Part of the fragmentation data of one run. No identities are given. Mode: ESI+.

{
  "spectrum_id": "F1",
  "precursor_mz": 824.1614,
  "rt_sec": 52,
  "mz": [622.0298, 203.1394, 188.0710, 132.1025, 205.0973, 623.0314, 204.1427, 157.1331, 185.1282, 174.1126],
  "i": [100, 79, 24, 15, 13, 11, 10, 8, 4, 3]
}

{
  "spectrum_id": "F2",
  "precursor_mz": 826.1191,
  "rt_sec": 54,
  "mz": [622.0294, 188.0706, 203.1399, 623.0336, 205.0974, 189.0722, 132.1030, 204.1421, 157.1327, 540.0060],
  "i": [100, 29, 21, 15, 13, 4, 3, 3, 3, 2]
}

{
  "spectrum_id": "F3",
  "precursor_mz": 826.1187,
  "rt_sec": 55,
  "mz": [622.0295, 188.0710, 623.0330, 205.0981, 203.1390, 189.0730, 624.0374, 206.1001],
  "i": [100, 26, 15, 13, 9, 3, 2, 2]
}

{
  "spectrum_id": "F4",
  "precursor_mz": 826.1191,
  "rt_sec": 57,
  "mz": [622.0294, 188.0717, 623.0307, 205.0981, 189.0735, 203.1403, 203.0525, 624.0317, 644.0114, 132.1022],
  "i": [100, 20, 19, 13, 6, 4, 4, 4, 3, 3]
}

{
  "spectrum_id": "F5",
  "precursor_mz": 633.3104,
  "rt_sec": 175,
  "mz": [344.1443, 201.1228, 186.1246, 345.1438, 86.0965, 283.1409, 229.1167, 415.1806, 214.1183, 429.2330],
  "i": [100, 22, 21, 19, 18, 17, 16, 15, 12, 11]
}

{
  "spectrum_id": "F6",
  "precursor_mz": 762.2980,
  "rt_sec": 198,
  "mz": [413.1668, 213.0875, 284.1238, 562.2190, 300.1186, 371.1577, 563.2186, 414.1714, 649.2524, 385.1733],
  "i": [100, 79, 65, 58, 43, 28, 22, 20, 19, 19]
}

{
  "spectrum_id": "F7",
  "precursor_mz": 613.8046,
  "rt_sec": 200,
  "mz": [314.2078, 185.1646, 187.1440, 213.1597, 296.1964, 190.0835, 215.1392, 303.1674, 404.2141, 86.0976],
  "i": [100, 95, 85, 83, 69, 42, 42, 35, 27, 24]
}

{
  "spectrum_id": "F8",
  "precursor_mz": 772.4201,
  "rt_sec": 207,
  "mz": [432.2085, 228.1346, 200.1392, 433.2141, 341.2183, 256.1298, 772.4197, 169.0962, 545.2936, 141.1024],
  "i": [100, 41, 34, 21, 15, 13, 11, 9, 8, 8]
}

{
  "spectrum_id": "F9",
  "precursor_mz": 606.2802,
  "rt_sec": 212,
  "mz": [344.1460, 201.1232, 229.1184, 245.0766, 345.1483, 457.2328, 150.0611, 263.1429, 230.1220, 202.1266],
  "i": [100, 61, 45, 32, 15, 13, 12, 12, 9, 9]
}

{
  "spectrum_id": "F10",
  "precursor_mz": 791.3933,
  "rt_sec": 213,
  "mz": [578.2841, 183.1491, 211.1447, 579.2862, 368.1478, 186.1255, 374.2079, 503.2496, 311.1714, 293.1118],
  "i": [100, 51, 48, 47, 36, 31, 29, 23, 21, 18]
}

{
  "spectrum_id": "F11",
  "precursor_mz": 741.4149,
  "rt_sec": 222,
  "mz": [440.2145, 341.1470, 212.1024, 539.2825, 741.4155, 423.1887, 324.1221, 195.0762, 441.2185, 540.2847],
  "i": [100, 97, 65, 61, 29, 28, 24, 23, 23, 22]
}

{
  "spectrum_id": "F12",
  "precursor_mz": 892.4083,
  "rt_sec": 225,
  "mz": [229.0935, 328.1617, 628.3367, 892.4108, 212.0684, 361.1817, 629.3478, 184.0738, 311.1286, 300.1649],
  "i": [100, 93, 43, 24, 17, 16, 12, 12, 12, 11]
}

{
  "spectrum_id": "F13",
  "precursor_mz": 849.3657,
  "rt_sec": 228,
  "mz": [244.0928, 343.1615, 587.2286, 216.0986, 344.1467, 472.2049, 849.3627, 700.3159, 245.0827, 229.1195],
  "i": [100, 63, 38, 31, 29, 27, 23, 20, 14, 13]
}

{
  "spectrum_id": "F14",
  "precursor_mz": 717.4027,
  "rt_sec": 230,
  "mz": [372.1764, 243.1343, 485.2609, 215.1402, 598.3444, 373.1802, 717.4039, 457.2671, 486.2622, 259.0928],
  "i": [100, 63, 49, 31, 20, 18, 17, 16, 13, 12]
}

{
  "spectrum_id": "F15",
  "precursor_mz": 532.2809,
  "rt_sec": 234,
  "mz": [229.1185, 201.1237, 86.0972, 342.2028, 189.1237, 199.1802, 230.1208, 227.1757, 314.2074, 343.2049],
  "i": [100, 54, 49, 40, 20, 17, 11, 9, 8, 6]
}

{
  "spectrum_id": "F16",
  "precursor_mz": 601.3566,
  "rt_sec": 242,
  "mz": [300.1553, 157.1339, 185.1283, 201.1230, 413.2381, 229.1184, 211.1439, 385.2435, 301.1589, 183.1493],
  "i": [100, 30, 30, 27, 21, 21, 19, 16, 14, 12]
}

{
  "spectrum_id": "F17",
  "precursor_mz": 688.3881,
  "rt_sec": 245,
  "mz": [387.1877, 500.2740, 229.1195, 159.0741, 369.1758, 472.2767, 131.0817, 86.0979, 272.1588, 388.1903],
  "i": [100, 42, 34, 34, 24, 24, 22, 19, 19, 17]
}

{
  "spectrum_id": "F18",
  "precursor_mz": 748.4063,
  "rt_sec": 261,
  "mz": [488.2537, 229.1003, 342.1846, 260.1602, 489.2561, 201.1056, 261.1613, 147.0776, 358.2134, 602.3370],
  "i": [100, 55, 47, 39, 37, 23, 17, 15, 11, 11]
}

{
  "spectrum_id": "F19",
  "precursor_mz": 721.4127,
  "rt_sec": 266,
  "mz": [159.0929, 316.1292, 243.1332, 429.2141, 481.2093, 558.2557, 288.1349, 215.1375, 330.1822, 277.1166],
  "i": [100, 79, 49, 35, 32, 29, 25, 24, 22, 19]
}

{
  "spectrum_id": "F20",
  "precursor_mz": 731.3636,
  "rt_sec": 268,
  "mz": [358.1441, 229.1006, 471.2272, 359.1490, 201.1043, 585.3093, 261.1454, 243.1322, 584.3124, 86.0955],
  "i": [100, 52, 38, 29, 29, 11, 11, 10, 10, 9]
}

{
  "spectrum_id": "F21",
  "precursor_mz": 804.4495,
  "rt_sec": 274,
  "mz": [477.2346, 169.1331, 312.1560, 197.1286, 478.2374, 804.4511, 310.2149, 590.3174, 281.1129, 198.1336],
  "i": [100, 31, 31, 31, 28, 19, 17, 15, 14, 7]
}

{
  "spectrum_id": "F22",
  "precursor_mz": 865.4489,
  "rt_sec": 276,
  "mz": [865.4502, 318.1816, 546.2938, 716.3970, 449.2076, 688.4048, 417.2505, 548.2759, 86.0970, 603.3159],
  "i": [100, 94, 50, 49, 38, 33, 32, 29, 25, 25]
}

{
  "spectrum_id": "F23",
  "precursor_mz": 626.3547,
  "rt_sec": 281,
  "mz": [623.0317, 231.1125, 624.0334, 120.0811, 279.1708, 330.1834, 541.0096, 249.1227, 221.1278, 219.1488],
  "i": [100, 26, 26, 18, 13, 12, 10, 8, 8, 6]
}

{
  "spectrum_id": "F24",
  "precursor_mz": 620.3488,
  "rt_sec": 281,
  "mz": [540.0059, 477.9895, 558.0163, 475.9943, 393.9704, 455.9883, 415.9727, 413.9781, 331.9545, 351.9603],
  "i": [100, 33, 33, 23, 17, 17, 13, 11, 11, 8]
}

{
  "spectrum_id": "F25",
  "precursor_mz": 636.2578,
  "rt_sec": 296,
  "mz": [177.0332, 308.0910, 179.0490, 285.1840, 306.0767, 592.2686, 233.0593, 130.0512, 162.0245, 231.0425],
  "i": [100, 52, 46, 27, 24, 21, 15, 14, 12, 12]
}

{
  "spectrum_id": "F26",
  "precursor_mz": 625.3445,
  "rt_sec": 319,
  "mz": [622.0286, 623.0321, 540.0060, 477.9887, 558.0164, 393.9722, 475.9936, 455.9882, 413.9759],
  "i": [100, 25, 11, 5, 4, 3, 3, 2, 2]
}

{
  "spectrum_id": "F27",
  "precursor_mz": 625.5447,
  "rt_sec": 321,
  "mz": [622.0284, 623.0315, 540.0051, 558.0166, 477.9884, 624.0336, 393.9710, 541.0093, 475.9915, 415.9705],
  "i": [100, 33, 13, 6, 5, 5, 4, 4, 3, 3]
}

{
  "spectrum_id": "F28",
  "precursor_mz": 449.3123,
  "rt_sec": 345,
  "mz": [241.1299, 449.3131, 432.3219, 170.0935, 197.1381, 153.0670, 388.3342, 224.1037, 109.0769, 126.1017],
  "i": [100, 92, 73, 67, 22, 17, 17, 17, 15, 15]
}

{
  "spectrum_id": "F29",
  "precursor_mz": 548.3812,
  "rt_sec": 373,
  "mz": [548.3806, 241.1290, 295.1408, 312.1665, 170.0932, 224.1031, 296.1425, 242.1321, 313.1719, 277.1294],
  "i": [100, 37, 35, 34, 18, 10, 7, 5, 5, 5]
}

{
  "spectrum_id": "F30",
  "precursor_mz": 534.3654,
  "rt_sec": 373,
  "mz": [534.3652, 298.1507, 241.1300, 170.0919, 299.1539, 197.1393, 251.1128, 254.1614, 242.1306, 224.1026],
  "i": [100, 81, 42, 26, 16, 8, 7, 6, 5, 5]
}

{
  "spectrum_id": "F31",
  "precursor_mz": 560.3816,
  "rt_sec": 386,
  "mz": [560.3806, 298.1510, 241.1298, 170.0929, 299.1532, 251.1144, 254.1604, 242.1325, 197.1381, 224.1032],
  "i": [100, 70, 34, 20, 11, 8, 7, 6, 5, 4]
}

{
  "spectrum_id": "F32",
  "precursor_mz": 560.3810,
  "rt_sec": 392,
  "mz": [560.3819, 298.1513, 241.1295, 170.0929, 299.1545, 251.1139, 254.1610, 197.1387, 242.1315, 224.1014],
  "i": [100, 89, 45, 26, 13, 10, 8, 6, 6, 5]
}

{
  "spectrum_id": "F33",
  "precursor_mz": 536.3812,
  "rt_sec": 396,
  "mz": [536.3814, 298.1506, 241.1305, 170.0929, 299.1545, 242.1316, 197.1397, 224.1024, 109.0767, 254.1633],
  "i": [100, 80, 43, 22, 19, 6, 6, 6, 5, 5]
}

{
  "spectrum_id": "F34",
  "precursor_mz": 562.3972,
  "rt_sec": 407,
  "mz": [562.3964, 298.1519, 241.1299, 170.0930, 299.1546, 254.1617, 197.1404, 251.1155, 242.1329, 224.1019],
  "i": [100, 77, 34, 23, 11, 6, 6, 5, 4, 4]
}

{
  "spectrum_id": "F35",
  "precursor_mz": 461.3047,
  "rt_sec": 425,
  "mz": [197.0582, 198.0846, 126.0235, 419.2543, 152.0786, 336.2912, 443.2876, 153.0638, 294.2779, 444.2953],
  "i": [100, 81, 64, 63, 38, 36, 36, 30, 25, 24]
}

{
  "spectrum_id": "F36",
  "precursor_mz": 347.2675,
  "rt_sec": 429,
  "mz": [347.2688, 229.1236, 267.1743, 225.1277, 205.1211, 257.1558, 299.2024, 271.1659],
  "i": [100, 13, 8, 6, 5, 5, 5, 5]
}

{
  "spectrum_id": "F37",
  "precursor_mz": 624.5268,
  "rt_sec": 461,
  "mz": [622.0296, 540.0063, 477.9893, 323.2564, 558.0160, 393.9709, 475.9933, 455.9893, 413.9766],
  "i": [100, 11, 5, 5, 4, 3, 2, 2, 2]
}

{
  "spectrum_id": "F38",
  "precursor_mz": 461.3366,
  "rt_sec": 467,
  "mz": [461.3372, 348.2534, 349.2557, 294.3198, 350.2611],
  "i": [100, 46, 16, 5, 4]
}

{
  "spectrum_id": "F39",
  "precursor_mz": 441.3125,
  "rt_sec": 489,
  "mz": [188.0700, 159.0938, 146.0600, 384.2496, 205.1017, 144.0834, 132.0816, 170.0592, 189.0780, 385.2594],
  "i": [100, 24, 22, 16, 8, 7, 6, 6, 6, 6]
}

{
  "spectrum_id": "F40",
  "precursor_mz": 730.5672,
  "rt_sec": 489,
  "mz": [378.2990, 376.2837, 379.3022, 377.2832],
  "i": [100, 64, 19, 17]
}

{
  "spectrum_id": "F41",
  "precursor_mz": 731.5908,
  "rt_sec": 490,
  "mz": [376.2834, 378.2982, 377.2834, 379.3024],
  "i": [100, 30, 25, 6]
}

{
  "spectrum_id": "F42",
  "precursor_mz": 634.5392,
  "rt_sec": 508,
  "mz": [353.2673, 304.2626, 354.2710, 282.2812, 305.2643, 631.4509, 265.2526, 355.2693, 339.2898, 266.2609],
  "i": [100, 25, 20, 10, 7, 5, 5, 5, 5, 5]
}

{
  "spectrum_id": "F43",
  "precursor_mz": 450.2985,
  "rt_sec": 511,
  "mz": [450.2994, 188.0678, 120.0816, 166.0855, 410.2704],
  "i": [100, 13, 7, 4, 3]
}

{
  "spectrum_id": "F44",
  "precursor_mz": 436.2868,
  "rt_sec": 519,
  "mz": [436.2873, 172.0415],
  "i": [100, 15]
}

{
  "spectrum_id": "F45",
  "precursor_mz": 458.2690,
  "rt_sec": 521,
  "mz": [458.2690, 456.4076],
  "i": [100, 3]
}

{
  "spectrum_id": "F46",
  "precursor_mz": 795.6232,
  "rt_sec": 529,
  "mz": [426.2987, 184.0741, 392.3166, 427.3036, 414.2957, 144.0824, 393.3193, 423.3404, 415.3010, 185.0778],
  "i": [100, 94, 79, 33, 26, 17, 12, 11, 9, 8]
}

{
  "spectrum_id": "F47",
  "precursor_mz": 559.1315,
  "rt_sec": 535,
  "mz": [559.1326, 440.3119, 301.2154, 474.3050, 223.0642],
  "i": [100, 13, 12, 8, 5]
}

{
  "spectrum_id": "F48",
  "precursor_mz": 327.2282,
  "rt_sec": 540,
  "mz": [327.2276, 284.2932, 325.3268, 95.0852, 97.0680, 285.2938],
  "i": [100, 15, 6, 5, 4, 4]
}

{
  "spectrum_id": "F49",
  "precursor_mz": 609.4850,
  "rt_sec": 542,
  "mz": [327.2283, 328.2311, 466.4635, 329.2379],
  "i": [100, 24, 11, 2]
}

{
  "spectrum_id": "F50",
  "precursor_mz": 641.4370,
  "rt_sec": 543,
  "mz": [641.4362, 641.9369],
  "i": [100, 90]
}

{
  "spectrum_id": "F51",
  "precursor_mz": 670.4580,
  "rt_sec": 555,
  "mz": [670.4565, 670.9579],
  "i": [100, 84]
}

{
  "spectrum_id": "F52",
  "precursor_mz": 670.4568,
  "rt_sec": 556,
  "mz": [670.4584, 670.9566],
  "i": [100, 80]
}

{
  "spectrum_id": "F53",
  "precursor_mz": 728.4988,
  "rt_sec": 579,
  "mz": [728.4991],
  "i": [100]
}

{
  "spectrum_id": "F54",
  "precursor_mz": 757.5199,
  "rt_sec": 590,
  "mz": [184.0733, 757.5181, 185.0775, 226.9495, 216.9231],
  "i": [100, 59, 11, 5, 4]
}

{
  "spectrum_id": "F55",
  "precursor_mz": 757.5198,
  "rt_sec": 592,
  "mz": [184.0736, 757.5193],
  "i": [100, 47]
}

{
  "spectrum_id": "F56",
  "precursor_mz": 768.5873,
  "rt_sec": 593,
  "mz": [184.0738, 146.9824, 709.5127, 707.4979, 766.5765, 768.5860, 710.5184, 708.5026, 279.2693, 563.5369],
  "i": [100, 32, 21, 21, 20, 18, 16, 12, 5, 5]
}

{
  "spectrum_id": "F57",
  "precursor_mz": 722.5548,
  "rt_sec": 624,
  "mz": [722.5548, 184.0729, 226.9531, 185.0775, 655.4935],
  "i": [100, 26, 7, 4, 4]
}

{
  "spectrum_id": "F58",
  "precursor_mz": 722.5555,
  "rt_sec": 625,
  "mz": [722.5550, 184.0746, 216.9236, 226.9499, 352.7995, 185.0751],
  "i": [100, 21, 4, 4, 3, 3]
}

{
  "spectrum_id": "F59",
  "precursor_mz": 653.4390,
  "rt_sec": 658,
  "mz": [585.4502, 319.2249, 586.4561, 375.2519, 321.2389, 587.4598],
  "i": [100, 83, 65, 37, 29, 27]
}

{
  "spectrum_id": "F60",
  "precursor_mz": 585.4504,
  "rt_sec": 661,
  "mz": [585.4515, 558.0175],
  "i": [100, 5]
}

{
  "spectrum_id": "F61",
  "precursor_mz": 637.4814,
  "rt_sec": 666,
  "mz": [637.4822],
  "i": [100]
}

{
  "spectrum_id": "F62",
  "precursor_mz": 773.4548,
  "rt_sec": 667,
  "mz": [637.4822, 638.4825, 639.4875, 771.5160, 90.9764, 184.0714, 200.9503, 637.3731],
  "i": [100, 50, 10, 5, 4, 3, 3, 3]
}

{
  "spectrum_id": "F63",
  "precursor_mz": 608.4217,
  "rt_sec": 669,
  "mz": [608.4246, 200.9499, 216.9210],
  "i": [100, 3, 2]
}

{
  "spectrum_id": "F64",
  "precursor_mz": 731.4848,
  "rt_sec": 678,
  "mz": [663.4974, 664.5009, 560.5036, 561.5073, 562.5119, 665.5023, 561.4597, 728.4854],
  "i": [100, 51, 45, 22, 6, 6, 5, 3]
}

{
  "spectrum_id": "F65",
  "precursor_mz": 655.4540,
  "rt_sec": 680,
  "mz": [587.4668, 588.4687, 589.4688, 158.9662, 226.9538, 90.9775, 321.2404],
  "i": [100, 47, 5, 3, 2, 2, 2]
}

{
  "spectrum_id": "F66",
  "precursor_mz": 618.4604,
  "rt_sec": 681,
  "mz": [560.5049, 540.0065, 561.5027, 615.5719, 477.9902, 616.5866, 562.5098, 558.0157, 615.4880, 413.9773],
  "i": [100, 58, 51, 22, 16, 12, 12, 11, 10, 10]
}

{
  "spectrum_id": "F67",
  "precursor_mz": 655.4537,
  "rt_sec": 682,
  "mz": [587.4662, 588.4694, 589.4749, 90.9771, 652.5872],
  "i": [100, 35, 13, 6, 3]
}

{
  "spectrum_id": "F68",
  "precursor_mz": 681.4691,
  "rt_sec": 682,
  "mz": [613.4821, 614.4857, 615.4893, 90.9770],
  "i": [100, 55, 10, 3]
}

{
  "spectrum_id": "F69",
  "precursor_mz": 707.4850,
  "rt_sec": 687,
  "mz": [639.4969, 640.5003, 641.5040],
  "i": [100, 44, 10]
}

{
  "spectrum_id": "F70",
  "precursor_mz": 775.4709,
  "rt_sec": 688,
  "mz": [639.4965, 640.4984, 641.5046, 613.4827, 90.9761],
  "i": [100, 43, 12, 5, 3]
}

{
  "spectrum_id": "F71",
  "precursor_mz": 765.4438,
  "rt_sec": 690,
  "mz": [639.4982, 640.4990, 641.5016, 613.4783, 763.8349],
  "i": [100, 59, 14, 9, 5]
}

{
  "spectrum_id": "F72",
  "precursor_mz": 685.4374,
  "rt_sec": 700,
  "mz": [685.4371],
  "i": [100]
}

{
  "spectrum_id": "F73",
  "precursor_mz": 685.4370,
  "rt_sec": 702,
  "mz": [685.4369],
  "i": [100]
}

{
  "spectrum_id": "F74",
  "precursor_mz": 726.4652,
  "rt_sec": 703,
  "mz": [685.4368, 686.4402, 687.4432],
  "i": [100, 48, 10]
}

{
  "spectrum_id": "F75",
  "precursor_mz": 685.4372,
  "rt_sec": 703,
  "mz": [685.4371],
  "i": [100]
}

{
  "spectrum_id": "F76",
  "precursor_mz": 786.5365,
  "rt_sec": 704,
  "mz": [124.0875, 125.0831, 123.0913, 607.3990, 551.3295, 663.4584, 665.5234, 226.9528, 495.2616, 126.1042],
  "i": [100, 29, 13, 5, 3, 3, 3, 3, 3, 3]
}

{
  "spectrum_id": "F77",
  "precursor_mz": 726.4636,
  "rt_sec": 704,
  "mz": [685.4368, 686.4396, 687.4438],
  "i": [100, 51, 10]
}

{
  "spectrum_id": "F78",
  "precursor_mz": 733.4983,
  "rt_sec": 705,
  "mz": [665.5117, 666.5158, 667.5165, 226.9483, 689.4492, 158.9651, 688.4446],
  "i": [100, 47, 12, 11, 5, 4, 3]
}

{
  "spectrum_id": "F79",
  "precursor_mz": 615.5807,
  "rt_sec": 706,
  "mz": [615.5809, 226.9567],
  "i": [100, 2]
}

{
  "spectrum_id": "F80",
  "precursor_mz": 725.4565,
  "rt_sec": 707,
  "mz": [685.4369, 589.4832, 686.4391, 590.4855, 687.4465, 90.9770, 591.4922, 703.4378, 216.9239],
  "i": [100, 35, 34, 12, 5, 4, 3, 2, 2]
}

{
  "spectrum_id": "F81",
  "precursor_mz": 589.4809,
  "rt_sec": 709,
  "mz": [589.4836, 587.5505, 310.3136],
  "i": [100, 37, 13]
}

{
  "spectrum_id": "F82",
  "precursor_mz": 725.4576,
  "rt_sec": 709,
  "mz": [589.4819, 685.4382, 590.4849, 686.4396, 591.4875, 158.9628, 687.4371, 90.9763],
  "i": [100, 72, 47, 26, 13, 6, 4, 4]
}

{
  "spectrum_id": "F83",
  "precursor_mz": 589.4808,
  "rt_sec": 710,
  "mz": [589.4827, 587.5489, 310.3090, 327.3353, 309.3243],
  "i": [100, 30, 26, 5, 3]
}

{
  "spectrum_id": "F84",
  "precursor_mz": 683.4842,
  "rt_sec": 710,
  "mz": [615.4957, 616.4993, 617.5063, 90.9765],
  "i": [100, 43, 9, 2]
}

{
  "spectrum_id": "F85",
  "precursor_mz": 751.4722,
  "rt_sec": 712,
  "mz": [615.4968, 616.5006, 617.5040, 158.9637],
  "i": [100, 51, 12, 3]
}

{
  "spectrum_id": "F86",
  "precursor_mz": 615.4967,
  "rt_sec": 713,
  "mz": [615.4971, 615.5806, 615.4177, 615.6611],
  "i": [100, 42, 2, 1]
}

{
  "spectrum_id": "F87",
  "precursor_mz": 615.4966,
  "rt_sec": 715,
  "mz": [615.4957, 303.2268],
  "i": [100, 1]
}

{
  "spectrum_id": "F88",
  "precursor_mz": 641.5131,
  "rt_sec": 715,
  "mz": [641.5117, 640.4424],
  "i": [100, 2]
}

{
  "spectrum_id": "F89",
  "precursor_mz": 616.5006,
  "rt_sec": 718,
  "mz": [616.4979, 311.2569, 337.2787, 540.0118, 559.5231, 313.2740],
  "i": [100, 7, 7, 6, 6, 6]
}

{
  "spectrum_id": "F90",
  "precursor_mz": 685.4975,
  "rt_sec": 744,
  "mz": [617.5137, 618.5137, 619.5261],
  "i": [100, 52, 9]
}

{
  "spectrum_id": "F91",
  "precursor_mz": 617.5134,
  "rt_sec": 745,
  "mz": [617.5129, 615.5789, 540.0060, 558.0117, 475.9959],
  "i": [100, 73, 42, 20, 10]
}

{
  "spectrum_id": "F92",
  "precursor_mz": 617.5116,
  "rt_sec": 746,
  "mz": [617.5140, 615.5816, 540.0110, 558.0190, 477.9873],
  "i": [100, 23, 14, 8, 6]
}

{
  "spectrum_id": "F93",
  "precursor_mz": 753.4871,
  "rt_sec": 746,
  "mz": [617.5117, 618.5159, 619.5195, 90.9767, 751.5129, 591.4739],
  "i": [100, 47, 10, 7, 5, 3]
}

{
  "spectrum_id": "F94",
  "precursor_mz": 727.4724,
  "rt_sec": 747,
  "mz": [591.4951, 592.5004, 686.4346, 685.4318, 725.1479, 725.4861, 724.8152, 593.5034, 725.8273],
  "i": [100, 48, 14, 12, 12, 11, 10, 9, 9]
}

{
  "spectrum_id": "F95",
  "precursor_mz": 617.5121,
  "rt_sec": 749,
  "mz": [617.5125, 540.0070, 615.5849, 477.9899, 290.9279, 413.9763],
  "i": [100, 5, 4, 2, 2, 2]
}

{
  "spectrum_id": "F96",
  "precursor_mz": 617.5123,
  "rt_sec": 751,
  "mz": [617.5107, 539.9977, 455.9916, 615.5817, 393.9703, 204.9765],
  "i": [100, 6, 3, 3, 2, 2]
}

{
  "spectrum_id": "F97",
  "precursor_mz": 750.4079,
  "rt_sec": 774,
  "mz": [709.3816, 710.3840, 711.3789, 712.3821],
  "i": [100, 51, 44, 20]
}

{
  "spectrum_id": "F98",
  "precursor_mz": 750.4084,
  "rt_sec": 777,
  "mz": [709.3809, 711.3810, 710.3843, 712.3825, 693.3528, 713.3831],
  "i": [100, 50, 49, 15, 3, 3]
}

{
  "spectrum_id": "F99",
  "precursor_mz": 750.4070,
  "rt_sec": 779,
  "mz": [709.3809, 710.3838, 711.3806, 712.3843, 713.3900, 616.5653, 693.3488],
  "i": [100, 51, 49, 16, 3, 3, 3]
}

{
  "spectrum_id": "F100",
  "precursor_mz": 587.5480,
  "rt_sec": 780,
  "mz": [587.5490, 368.9493],
  "i": [100, 2]
}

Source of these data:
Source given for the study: food metagenome
Instrument: maXis
Sample: method: C18 RP-UHPLC, positive ESI, maXis Impact; extract: ethanol-water (19:1); strain: Empire brand, raised without antibiotics; material: ground meat
Study: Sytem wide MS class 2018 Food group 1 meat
